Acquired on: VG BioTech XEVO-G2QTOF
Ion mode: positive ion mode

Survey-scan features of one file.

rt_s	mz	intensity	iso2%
73	182.984	1.4e2	-
74	263.960	2.8e2	-
74	127.040	1.6e2	-
74	274.934	1.2e2	-
74	277.935	1.8e2	-
74	124.039	1.3e2	-
75	189.041	2.1e2	-
75	405.008	1.8e2	-
75	291.952	2.0e2	-
75	143.036	1.6e2	-
75	134.045	1.6e2	-
75	144.101	2.4e2	-
75	143.128	2.1e2	-
76	244.079	2.4e2	-
76	101.023	1.8e2	-
76	205.947	1.6e2	-
77	437.977	3.2e2	-
77	277.034	2.6e2	-
77	246.097	2.0e2	-
77	405.014	1.9e2	-
77	182.987	1.2e2	-
78	230.993	3.5e2	-
78	437.967	2.2e2	-
80	348.067	3.4e2	-
80	160.099	1.8e2	-
80	307.079	1.6e2	-
81	345.123	3.6e2	-
81	524.187	2.0e2	-
81	172.976	1.8e2	-
81	305.968	1.4e2	-
82	100.040	3.9e2	-
82	133.030	3.4e2	-
82	111.010	3.3e2	-
82	231.095	3.0e2	-
82	311.096	2.2e2	-
82	233.983	2.0e2	-
82	143.960	1.2e2	-
83	290.083	3.1e2	-
83	184.983	1.3e2	-
84	571.180	3.5e2	-
84	76.020	1.5e2	-
84	624.105	1.3e2	-
84	290.077	2.4e2	-
84	541.072	1.4e2	-
85	571.196	3.9e2	-
85	102.056	3.4e2	-
85	346.046	2.5e2	-
85	340.078	2.5e2	-
85	317.016	2.0e2	-
85	147.075	1.7e2	-
86	323.973	2.6e2	-
86	181.044	2.5e2	-
86	426.006	1.9e2	-
88	128.105	2.2e2	-
89	426.013	2.8e2	-
89	382.015	2.7e2	-
89	102.054	2.6e2	-
89	265.105	1.9e2	-
90	201.957	2.8e2	-
90	427.016	2.0e2	-
90	343.913	1.5e2	-
90	409.018	1.2e2	-
90	409.025	1.5e2	-
91	175.023	3.7e2	-
91	130.020	2.4e2	-
91	287.981	2.0e2	-
92	215.015	1.8e2	-
92	307.084	1.2e2	-
93	245.946	1.4e2	-
93	143.958	2.2e2	-
93	201.953	1.9e2	-
94	158.002	1.5e2	-
94	302.068	1.9e2	-
94	184.988	1.3e2	-
96	428.027	1.5e2	-
96	172.058	1.8e2	-
96	228.124	1.5e2	-
97	160.109	3.2e2	-
97	159.968	1.6e2	-
97	148.053	1.5e2	-
97	123.055	2.1e2	-
97	230.995	2.1e2	-
97	143.961	1.5e2	-
98	184.981	1.8e2	-
98	381.080	1.7e2	-
98	290.131	1.5e2	-
98	182.081	2.1e2	-
98	332.562	1.4e2	-
98	186.954	1.2e2	-
99	148.062	2.4e2	-
99	335.933	1.8e2	-
99	184.985	1.7e2	-
100	160.106	2.5e2	-
100	111.015	1.5e2	-
100	186.959	2.2e2	-
101	172.051	1.5e2	-
101	230.991	1.4e2	-
101	96.961	1.2e2	-
101	114.054	1.7e2	-
101	135.946	1.3e2	-
102	228.121	3.8e2	-
102	111.003	1.2e2	-
102	113.963	2.5e2	-
102	172.062	2.4e2	-
102	182.084	2.0e2	-
103	148.059	2.4e2	-
103	130.007	1.5e2	-
103	190.069	3.9e2	-
103	102.055	1.9e2	-
103	182.981	1.4e2	-
105	321.217	2.7e2	-
105	373.235	2.2e2	-
106	113.035	3.2e2	-
106	169.978	1.9e2	-
106	98.983	1.6e2	-
106	261.946	1.4e2	-
106	147.039	1.3e2	-
106	230.993	1.5e2	-
106	213.979	2.9e2	-
106	230.984	2.7e2	-
106	170.064	2.3e2	-
106	179.047	2.0e2	-
107	229.125	3.7e2	-
107	189.956	2.4e2	-
107	116.067	2.1e2	-
107	407.998	1.7e2	-
107	245.981	1.7e2	-
107	73.028	1.6e2	-
107	136.076	3.6e2	-
107	113.032	2.4e2	-
107	129.015	2.3e2	-
107	198.152	2.1e2	-
107	194.064	1.2e2	-
108	165.050	2.9e2	-
108	116.071	2.0e2	-
108	193.070	2.0e2	-
109	484.115	2.5e2	-
109	147.934	1.3e2	-
109	355.069	2.2e2	-
110	298.566	1.5e2	-
110	149.932	1.4e2	-
110	185.983	1.9e2	-
110	298.571	1.9e2	-
110	241.152	1.8e2	-
110	666.075	1.2e2	-
110	133.105	4.0e2	-
111	202.988	4.0e2	-
111	133.101	2.5e2	-
111	136.061	3.1e2	-
111	176.036	1.7e2	-
113	130.968	3.3e2	-
113	200.164	2.4e2	-
114	186.954	1.9e2	-
114	110.018	1.7e2	-
114	176.042	1.5e2	-
114	153.056	2.0e2	-
115	166.087	1.4e2	-
115	157.013	1.4e2	-
115	391.131	2.5e2	-
115	143.035	1.8e2	-
115	130.010	1.3e2	-
115	186.956	1.9e2	-
115	285.098	1.5e2	-
116	158.007	3.0e2	-
116	186.077	3.5e2	-
116	198.147	2.8e2	-
116	169.981	1.8e2	-
116	147.929	1.4e2	-
116	154.992	1.4e2	-
116	199.987	1.4e2	-
116	130.006	1.7e2	-
116	153.130	1.4e2	-
116	186.959	2.5e2	-
117	130.121	1.2e2	-
117	198.150	2.4e2	-
117	129.020	2.0e2	-
118	169.976	2.5e2	-
118	139.001	2.0e2	-
118	116.054	1.7e2	-
118	229.156	1.4e2	-
118	217.068	2.0e2	-
118	184.983	1.5e2	-
118	353.085	3.6e2	-
118	313.099	2.6e2	-
118	411.079	2.6e2	-
119	291.084	3.4e2	-
119	411.059	2.6e2	-
119	143.037	1.8e2	-
119	129.016	2.1e2	-
120	186.953	2.3e2	-
120	313.091	3.4e2	-
121	426.026	3.5e2	-
121	180.088	3.3e2	-
121	142.119	3.2e2	-
121	467.050	3.1e2	-
121	337.088	3.1e2	-
121	203.080	2.7e2	-
121	129.052	1.5e2	-
121	109.062	1.3e2	-
122	158.001	3.5e2	-
